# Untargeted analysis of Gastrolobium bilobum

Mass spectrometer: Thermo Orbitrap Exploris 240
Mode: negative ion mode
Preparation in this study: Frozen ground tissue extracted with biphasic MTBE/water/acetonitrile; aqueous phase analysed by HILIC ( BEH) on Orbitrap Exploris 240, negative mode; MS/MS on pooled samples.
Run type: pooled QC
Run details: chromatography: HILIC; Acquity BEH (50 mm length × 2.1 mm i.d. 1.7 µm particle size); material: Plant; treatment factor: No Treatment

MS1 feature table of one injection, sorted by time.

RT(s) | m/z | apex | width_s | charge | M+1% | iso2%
32 | 247.999 | 1.2e5 | 2 | - | - | -
32 | 132.030 | 1.1e5 | 2 | - | - | -
32 | 247.963 | 1.0e5 | 2 | - | - | -
32 | 501.196 | 9.5e4 | 8 | - | - | -
32 | 80.975 | 8.3e4 | 10 | - | - | -
32 | 208.089 | 6.1e4 | 2 | - | - | -
32 | 201.957 | 5.9e4 | 2 | - | - | -
32 | 293.176 | 5.9e4 | 5 | - | - | -
32 | 190.077 | 5.4e4 | 1 | - | - | -
32 | 296.063 | 5.2e4 | 3 | - | - | -
32 | 103.040 | 5.1e4 | 3 | - | - | -
32 | 339.200 | 4.8e4 | 3 | - | - | -
32 | 127.948 | 4.2e4 | 4 | - | - | -
32 | 216.962 | 4.1e4 | 2 | - | - | -
32 | 248.961 | 3.9e4 | 10 | - | - | -
32 | 438.162 | 3.9e4 | 3 | - | - | -
32 | 332.044 | 3.8e4 | 3 | - | - | -
32 | 173.118 | 3.7e4 | 6 | - | - | -
32 | 63.993 | 3.2e4 | 2 | - | - | -
33 | 142.929 | 3.0e5 | 23 | - | - | -
33 | 388.089 | 2.4e5 | 2 | 1 | 19 | -
33 | 160.089 | 2.0e5 | 2 | - | - | -
33 | 507.114 | 2.0e5 | 3 | 1 | 27 | -
33 | 146.922 | 1.7e5 | 20 | - | - | -
33 | 118.924 | 1.7e5 | 17 | - | - | -
33 | 325.184 | 1.5e5 | 8 | - | - | -
33 | 295.115 | 1.2e5 | 2 | - | - | -
33 | 157.968 | 1.1e5 | 2 | - | - | -
33 | 387.130 | 9.0e4 | 2 | - | - | -
33 | 185.963 | 7.9e4 | 2 | - | - | -
33 | 301.129 | 7.7e4 | 4 | - | - | -
33 | 133.992 | 7.7e4 | 3 | - | - | -
33 | 332.020 | 7.6e4 | 2 | - | - | -
33 | 233.936 | 6.8e4 | 5 | - | - | -
33 | 221.903 | 6.8e4 | 18 | - | - | -
33 | 158.082 | 6.1e4 | 3 | - | - | -
33 | 191.965 | 6.1e4 | 2 | - | - | -
33 | 188.942 | 5.9e4 | 3 | - | - | -
33 | 361.070 | 5.2e4 | 2 | - | - | -
33 | 371.098 | 5.2e4 | 2 | - | - | -
33 | 157.051 | 5.1e4 | 4 | - | - | -
33 | 159.066 | 5.1e4 | 3 | - | - | -
33 | 362.875 | 4.5e4 | 18 | - | - | -
33 | 203.937 | 4.2e4 | 2 | - | - | -
33 | 526.120 | 4.1e4 | 7 | - | - | -
33 | 170.833 | 4.1e4 | 3 | - | - | -
33 | 363.120 | 4.1e4 | 2 | - | - | -
33 | 185.947 | 4.0e4 | 3 | - | - | -
33 | 377.101 | 3.8e4 | 1 | - | - | -
33 | 115.004 | 3.5e4 | 3 | - | - | -
33 | 423.179 | 3.1e5 | 4 | 1 | 25 | 31
33 | 209.043 | 2.4e5 | 2 | - | - | -
33 | 272.039 | 1.3e5 | 2 | - | - | -
33 | 250.057 | 1.0e5 | 2 | - | - | -
33 | 327.989 | 8.9e4 | 2 | - | - | -
33 | 233.930 | 8.4e4 | 3 | - | - | -
33 | 364.125 | 8.2e4 | 3 | - | - | -
33 | 389.135 | 7.9e4 | 4 | 1 | 43 | -
33 | 404.120 | 7.5e4 | 2 | - | - | -
33 | 214.109 | 6.5e4 | 5 | - | - | -
33 | 344.979 | 6.0e4 | 8 | - | - | -
33 | 318.980 | 6.0e4 | 8 | - | - | -
33 | 229.070 | 4.6e4 | 6 | - | - | -
33 | 277.031 | 4.4e4 | 2 | - | - | -
33 | 392.156 | 4.3e4 | 2 | - | - | -
33 | 157.931 | 4.1e4 | 6 | - | - | -
33 | 243.087 | 3.4e4 | 1 | - | - | -
33 | 199.061 | 3.3e4 | 4 | - | - | -
33 | 203.056 | 3.1e4 | 3 | - | - | -
33 | 301.054 | 3.1e4 | 3 | - | - | -
33 | 286.987 | 3.2e5 | 2 | 1 | 16 | -
33 | 168.067 | 7.9e4 | 5 | - | - | -
33 | 363.105 | 6.8e4 | 2 | - | - | -
33 | 169.051 | 6.7e4 | 3 | - | - | -
33 | 225.017 | 6.3e4 | 2 | - | - | -
33 | 294.021 | 5.2e4 | 2 | - | - | -
33 | 318.041 | 4.6e4 | 2 | - | - | -
33 | 207.051 | 3.8e4 | 3 | - | - | -
33 | 382.078 | 3.8e4 | 5 | - | - | -
33 | 549.292 | 3.6e4 | 3 | - | - | -
33 | 194.989 | 3.6e4 | 10 | - | - | -
33 | 237.076 | 2.9e4 | 3 | - | - | -
33 | 291.200 | 2.8e4 | 3 | - | - | -
33 | 596.043 | 2.8e4 | 5 | - | - | -
33 | 300.109 | 4.4e5 | 2 | 1 | 13 | -
33 | 53.012 | 1.6e5 | 2 | - | - | -
33 | 375.166 | 7.6e4 | 3 | - | - | -
33 | 336.086 | 6.9e4 | 2 | - | - | -
33 | 302.010 | 5.8e4 | 4 | - | - | -
33 | 172.025 | 3.9e4 | 9 | - | - | -
34 | 213.017 | 9.8e4 | 5 | - | - | -
34 | 233.067 | 6.9e4 | 2 | - | - | -
34 | 339.130 | 5.6e4 | 4 | - | - | -
34 | 269.984 | 3.1e4 | 6 | - | - | -
34 | 357.098 | 1.7e5 | 5 | - | - | -
34 | 346.114 | 1.6e5 | 2 | - | - | -
34 | 323.135 | 1.1e5 | 3 | - | - | -
34 | 121.944 | 5.5e4 | 7 | - | - | -
34 | 653.173 | 3.1e4 | 2 | - | - | -
34 | 591.097 | 3.6e4 | 4 | - | - | -
